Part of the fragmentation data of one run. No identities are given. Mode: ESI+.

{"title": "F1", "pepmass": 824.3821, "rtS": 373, "mass_to_charge": [212.102,229.154,230.157,440.248,473.168,491.177,492.178,534.218,562.213,647.303], "RelativeIntensity": [203,999,152,550,195,563,164,266,362,164]}

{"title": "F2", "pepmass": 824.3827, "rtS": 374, "mass_to_charge": [212.102,229.154,376.149,440.248,473.165,491.178,492.181,534.220,562.212,647.302], "RelativeIntensity": [235,999,160,599,211,544,152,199,260,158]}

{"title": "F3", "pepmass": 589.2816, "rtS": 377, "mass_to_charge": [132.101,229.151,240.134,258.143,263.138,264.138,286.140,304.150,360.192,361.193], "RelativeIntensity": [448,401,480,420,999,369,408,899,921,398]}

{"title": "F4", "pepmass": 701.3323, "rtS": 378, "mass_to_charge": [212.102,227.066,229.154,244.127,245.077,245.111,288.116,316.110,440.244,534.219], "RelativeIntensity": [233,171,999,142,117,262,132,235,188,196]}

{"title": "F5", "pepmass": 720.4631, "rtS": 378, "mass_to_charge": [140.142,169.132,244.129,245.130,253.226,281.221,282.224,378.273,440.250,477.339], "RelativeIntensity": [101,107,999,135,364,629,124,187,168,153]}

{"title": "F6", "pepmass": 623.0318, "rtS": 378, "mass_to_charge": [331.954,393.971,413.973,455.985,475.993,477.988,540.005,541.010,558.015,623.032], "RelativeIntensity": [121,215,121,178,200,437,999,142,325,990]}

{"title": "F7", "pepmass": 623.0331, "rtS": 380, "mass_to_charge": [331.954,393.969,413.977,455.986,475.993,477.987,540.003,541.005,558.017,623.031], "RelativeIntensity": [115,195,122,167,196,382,819,139,252,999]}

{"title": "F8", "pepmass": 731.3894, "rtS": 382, "mass_to_charge": [169.134,227.101,229.155,245.112,344.180,409.203,437.202,536.267,583.320,584.327], "RelativeIntensity": [177,125,235,999,179,138,319,196,357,138]}

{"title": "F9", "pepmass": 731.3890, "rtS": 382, "mass_to_charge": [169.133,229.153,244.129,245.113,344.180,409.207,437.201,455.265,536.268,583.323], "RelativeIntensity": [140,305,158,999,153,152,289,147,208,424]}

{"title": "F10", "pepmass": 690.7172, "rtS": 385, "mass_to_charge": [229.154,230.159,245.112,246.116,342.179,406.193,440.248,455.260,583.323,638.351], "RelativeIntensity": [380,139,999,145,114,190,95,117,269,128]}

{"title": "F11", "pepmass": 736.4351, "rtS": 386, "mass_to_charge": [229.153,244.130,307.125,308.130,406.194,407.197,408.201], "RelativeIntensity": [29,48,130,22,999,220,28]}

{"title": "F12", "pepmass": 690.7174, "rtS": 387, "mass_to_charge": [212.103,229.154,245.114,246.118,342.181,406.193,455.265,583.321,584.324,638.349], "RelativeIntensity": [102,289,999,129,168,273,167,314,128,165]}

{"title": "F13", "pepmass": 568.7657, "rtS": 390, "mass_to_charge": [169.097,186.123,201.123,214.120,215.138,230.114,284.122,312.154,369.210,397.208], "RelativeIntensity": [165,999,340,212,185,146,572,379,158,395]}

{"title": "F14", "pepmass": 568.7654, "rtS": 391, "mass_to_charge": [141.101,169.096,186.123,201.122,214.119,266.146,284.123,312.153,369.212,397.206], "RelativeIntensity": [158,157,999,370,149,162,698,266,174,359]}

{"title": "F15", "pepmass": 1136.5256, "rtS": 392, "mass_to_charge": [284.120,397.208,496.273,610.318,709.389,825.431,923.416,924.419,1038.558,1136.531], "RelativeIntensity": [345,292,345,300,216,686,919,481,242,999]}

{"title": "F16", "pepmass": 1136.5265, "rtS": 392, "mass_to_charge": [397.208,496.278,610.317,625.319,709.389,825.436,826.440,923.412,924.417,1136.526], "RelativeIntensity": [401,300,255,155,237,607,238,987,398,999]}

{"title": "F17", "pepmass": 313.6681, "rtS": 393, "mass_to_charge": [116.071,132.100,156.100,178.060,183.147,205.073,206.055,273.134,274.132,301.129], "RelativeIntensity": [76,33,58,79,34,27,247,999,126,176]}

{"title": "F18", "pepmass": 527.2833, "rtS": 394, "mass_to_charge": [120.080,195.111,217.132,229.156,245.115,297.145,342.180,427.266,455.269,472.291], "RelativeIntensity": [154,124,147,195,999,339,134,151,320,131]}

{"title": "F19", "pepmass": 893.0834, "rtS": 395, "mass_to_charge": [197.044,204.086,229.154,230.113,244.128,245.115,274.092,275.093,292.101,344.184], "RelativeIntensity": [123,225,122,764,207,135,999,131,278,178]}

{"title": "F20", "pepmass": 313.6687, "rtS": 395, "mass_to_charge": [116.069,156.101,178.059,183.149,205.073,206.056,273.134,274.136,301.128,302.131], "RelativeIntensity": [126,100,91,63,54,387,999,210,157,55]}

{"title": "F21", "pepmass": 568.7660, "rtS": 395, "mass_to_charge": [141.102,169.096,186.123,201.123,214.118,284.123,312.154,369.211,397.206,496.275], "RelativeIntensity": [112,134,999,327,192,592,299,201,367,154]}

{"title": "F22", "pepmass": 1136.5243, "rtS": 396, "mass_to_charge": [397.206,496.276,610.321,709.389,825.435,826.440,923.414,924.414,1038.548,1136.528], "RelativeIntensity": [347,300,288,265,515,247,978,442,248,999]}

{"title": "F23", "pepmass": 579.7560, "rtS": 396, "mass_to_charge": [141.101,169.096,186.123,187.124,201.122,214.118,229.153,239.138,284.122,312.153], "RelativeIntensity": [132,125,999,126,110,192,170,121,191,108]}

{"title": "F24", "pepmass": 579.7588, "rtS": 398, "mass_to_charge": [141.102,169.096,186.123,201.121,208.106,214.118,229.154,284.123,397.204,496.280], "RelativeIntensity": [99,185,999,130,81,191,183,140,159,81]}

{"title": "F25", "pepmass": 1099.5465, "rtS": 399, "mass_to_charge": [230.114,337.222,338.223,344.179,359.161,365.217,366.221,440.249,594.324,595.330], "RelativeIntensity": [281,404,85,96,104,830,161,91,999,297]}

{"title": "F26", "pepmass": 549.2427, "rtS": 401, "mass_to_charge": [159.090,183.149,195.073,229.155,230.110,230.155,241.080,244.095,258.108,369.139], "RelativeIntensity": [173,173,264,999,253,193,320,311,189,213]}

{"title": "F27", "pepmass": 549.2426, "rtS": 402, "mass_to_charge": [147.078,183.150,213.082,229.153,230.112,241.083,244.092,245.102,355.124,369.138], "RelativeIntensity": [102,124,148,999,179,309,244,118,166,183]}

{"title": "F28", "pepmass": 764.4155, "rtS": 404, "mass_to_charge": [176.034,227.106,229.152,244.125,247.073,264.100,330.182,344.180,490.162,583.330], "RelativeIntensity": [536,352,999,711,411,359,375,913,579,553]}

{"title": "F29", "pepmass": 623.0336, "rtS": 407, "mass_to_charge": [331.954,393.970,413.977,415.972,455.987,475.993,477.989,540.006,558.017,623.033], "RelativeIntensity": [130,228,140,155,208,199,420,899,347,999]}

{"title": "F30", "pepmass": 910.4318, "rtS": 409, "mass_to_charge": [229.155,230.115,245.117,344.178,383.226,384.230,405.212,797.349,798.350,910.434], "RelativeIntensity": [60,27,30,25,44,29,32,112,54,999]}

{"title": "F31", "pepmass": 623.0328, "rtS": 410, "mass_to_charge": [393.971,413.975,415.974,455.988,475.993,477.989,540.006,541.009,558.019,623.031], "RelativeIntensity": [220,139,128,166,208,347,962,107,276,999]}

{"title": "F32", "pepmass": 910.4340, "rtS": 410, "mass_to_charge": [215.136,229.152,230.110,244.130,383.226,384.233,649.333,797.350,798.353,910.434], "RelativeIntensity": [26,62,26,26,39,36,40,141,56,999]}

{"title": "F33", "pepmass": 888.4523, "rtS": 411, "mass_to_charge": [155.080,229.154,230.115,230.157,274.092,286.175,344.185,359.158,383.227,384.230], "RelativeIntensity": [74,698,111,67,175,249,80,227,999,189]}

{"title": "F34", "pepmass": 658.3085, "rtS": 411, "mass_to_charge": [183.150,215.143,227.103,229.153,244.130,245.112,246.114,247.120,267.133,303.177], "RelativeIntensity": [33,35,39,62,29,999,139,35,283,39]}

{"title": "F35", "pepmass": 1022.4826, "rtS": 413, "mass_to_charge": [244.128,284.120,383.188,468.276,496.274,595.347,673.356,924.504,925.506,1022.486], "RelativeIntensity": [209,193,192,192,462,292,421,345,190,999]}

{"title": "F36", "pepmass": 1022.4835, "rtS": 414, "mass_to_charge": [244.128,245.111,397.205,468.285,496.275,595.344,673.356,924.505,925.509,1022.485], "RelativeIntensity": [157,243,234,150,475,270,308,366,177,999]}

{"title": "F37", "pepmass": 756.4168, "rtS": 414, "mass_to_charge": [176.037,200.101,201.124,229.153,244.129,247.076,264.101,267.134,344.182,490.164], "RelativeIntensity": [701,382,493,480,368,573,519,385,999,576]}

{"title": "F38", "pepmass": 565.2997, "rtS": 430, "mass_to_charge": [193.096,213.087,221.092,226.118,230.113,231.116,339.200,446.205,468.246,559.285], "RelativeIntensity": [917,166,445,464,999,148,143,160,275,101]}

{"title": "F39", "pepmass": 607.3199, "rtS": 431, "mass_to_charge": [136.077,183.147,213.085,229.152,230.112,231.119,244.127,337.221,344.179,365.222], "RelativeIntensity": [247,154,175,180,999,128,158,313,155,201]}

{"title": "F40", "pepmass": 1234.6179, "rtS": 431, "mass_to_charge": [229.155,230.118,245.109,326.205,327.172,440.244,594.325,595.324,882.427,1234.618], "RelativeIntensity": [265,151,173,88,94,103,131,90,94,999]}

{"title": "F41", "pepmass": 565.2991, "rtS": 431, "mass_to_charge": [193.096,213.085,221.092,226.119,230.114,231.115,339.201,446.202,468.244,559.288], "RelativeIntensity": [756,108,347,374,999,118,102,167,294,80]}

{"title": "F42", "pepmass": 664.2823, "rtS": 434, "mass_to_charge": [119.050,133.084,136.076,137.077,203.102,204.108,217.096,229.154,230.116,245.111], "RelativeIntensity": [58,74,539,96,999,119,57,196,66,85]}

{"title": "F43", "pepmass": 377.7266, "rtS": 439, "mass_to_charge": [170.060,171.062,174.128,175.128,188.141,227.103,244.126,287.213,288.211,315.205], "RelativeIntensity": [121,123,875,123,631,202,298,999,131,611]}

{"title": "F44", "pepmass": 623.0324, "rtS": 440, "mass_to_charge": [393.969,413.977,455.987,475.992,477.990,540.005,541.006,558.016,621.414,623.031], "RelativeIntensity": [135,127,131,154,214,778,115,274,116,999]}

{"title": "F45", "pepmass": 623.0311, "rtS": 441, "mass_to_charge": [331.953,393.971,413.976,455.986,475.995,477.988,540.005,558.018,621.415,623.033], "RelativeIntensity": [128,228,134,198,216,373,999,345,187,986]}

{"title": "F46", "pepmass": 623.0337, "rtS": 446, "mass_to_charge": [331.948,393.971,413.978,415.973,455.986,475.993,477.991,540.005,558.016,623.034], "RelativeIntensity": [123,206,126,164,203,240,403,999,335,992]}

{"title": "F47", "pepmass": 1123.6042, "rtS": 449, "mass_to_charge": [295.163,344.181,392.217,511.290,539.287,540.288,583.324,652.367,653.376,780.428], "RelativeIntensity": [501,732,596,387,999,363,518,797,339,339]}

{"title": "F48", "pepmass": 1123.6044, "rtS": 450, "mass_to_charge": [295.166,344.180,392.213,472.238,539.285,540.290,583.322,652.369,653.369,780.431], "RelativeIntensity": [549,975,737,459,999,298,586,925,445,325]}

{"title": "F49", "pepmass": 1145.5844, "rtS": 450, "mass_to_charge": [229.153,244.128,245.112,326.212,344.180,411.188,440.241,583.314,653.378,1145.589], "RelativeIntensity": [47,75,113,37,105,36,49,43,40,999]}

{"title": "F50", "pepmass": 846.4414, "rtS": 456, "mass_to_charge": [119.085,120.089,135.079,211.144,229.152,245.113,281.138,415.213,416.211,437.193], "RelativeIntensity": [835,106,270,79,98,136,81,447,149,999]}

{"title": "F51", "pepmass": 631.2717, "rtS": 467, "mass_to_charge": [183.092,184.074,229.096,229.153,230.098,241.084,257.090,258.107,276.121,283.144], "RelativeIntensity": [164,228,999,63,107,114,67,141,62,67]}

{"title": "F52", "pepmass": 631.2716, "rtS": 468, "mass_to_charge": [147.075,183.094,184.075,185.084,229.097,229.155,230.102,241.081,258.106,356.155], "RelativeIntensity": [98,119,229,52,999,62,161,161,109,46]}

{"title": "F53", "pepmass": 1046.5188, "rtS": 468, "mass_to_charge": [116.069,197.127,229.154,244.129,245.109,344.178,530.232,583.320,584.339,1046.518], "RelativeIntensity": [78,67,124,98,125,74,145,74,65,999]}

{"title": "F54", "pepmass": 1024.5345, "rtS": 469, "mass_to_charge": [245.112,295.163,392.215,511.293,539.287,540.288,583.319,652.372,653.378,780.429], "RelativeIntensity": [872,999,781,329,962,419,384,592,298,235]}

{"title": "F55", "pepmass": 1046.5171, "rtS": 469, "mass_to_charge": [227.100,244.131,245.119,246.117,274.097,340.166,344.184,360.187,584.329,1046.512], "RelativeIntensity": [55,100,57,58,80,51,108,48,82,999]}

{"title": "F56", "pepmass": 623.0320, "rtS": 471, "mass_to_charge": [393.972,413.976,415.970,455.985,475.996,477.988,540.007,541.005,558.017,623.030], "RelativeIntensity": [170,146,118,165,184,353,886,112,331,999]}

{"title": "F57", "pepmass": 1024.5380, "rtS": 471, "mass_to_charge": [245.112,295.165,355.160,392.218,511.290,539.288,540.290,583.325,652.373,653.374], "RelativeIntensity": [698,775,239,765,375,999,365,559,659,264]}

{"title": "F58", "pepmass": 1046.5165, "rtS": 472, "mass_to_charge": [204.091,229.154,244.129,245.109,274.086,342.183,344.182,583.324,849.410,1046.515], "RelativeIntensity": [17,22,41,55,16,19,26,34,23,999]}

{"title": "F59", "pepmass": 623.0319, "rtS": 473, "mass_to_charge": [331.953,393.968,413.976,455.986,475.991,477.988,540.007,541.010,558.017,623.031], "RelativeIntensity": [135,258,126,224,251,364,999,125,338,821]}

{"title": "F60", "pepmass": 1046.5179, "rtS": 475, "mass_to_charge": [229.154,245.113,292.118,373.163,583.331,827.426,850.401,1002.406,1044.486,1046.516], "RelativeIntensity": [25,40,16,16,33,14,15,14,15,999]}

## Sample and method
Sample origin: Cutibacterium acnes
Mass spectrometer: maXis
Preparation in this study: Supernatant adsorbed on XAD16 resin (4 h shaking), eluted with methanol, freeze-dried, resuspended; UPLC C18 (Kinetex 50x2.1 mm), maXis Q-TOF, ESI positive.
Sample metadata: setting: anaerobic culture; material: culture supernatant XAD16 extract; medium: BHI liquid medium; treatment: monoculture; method: C18 reversed phase, ESI positive, maXis Q-TOF; strain: KPA171202
Data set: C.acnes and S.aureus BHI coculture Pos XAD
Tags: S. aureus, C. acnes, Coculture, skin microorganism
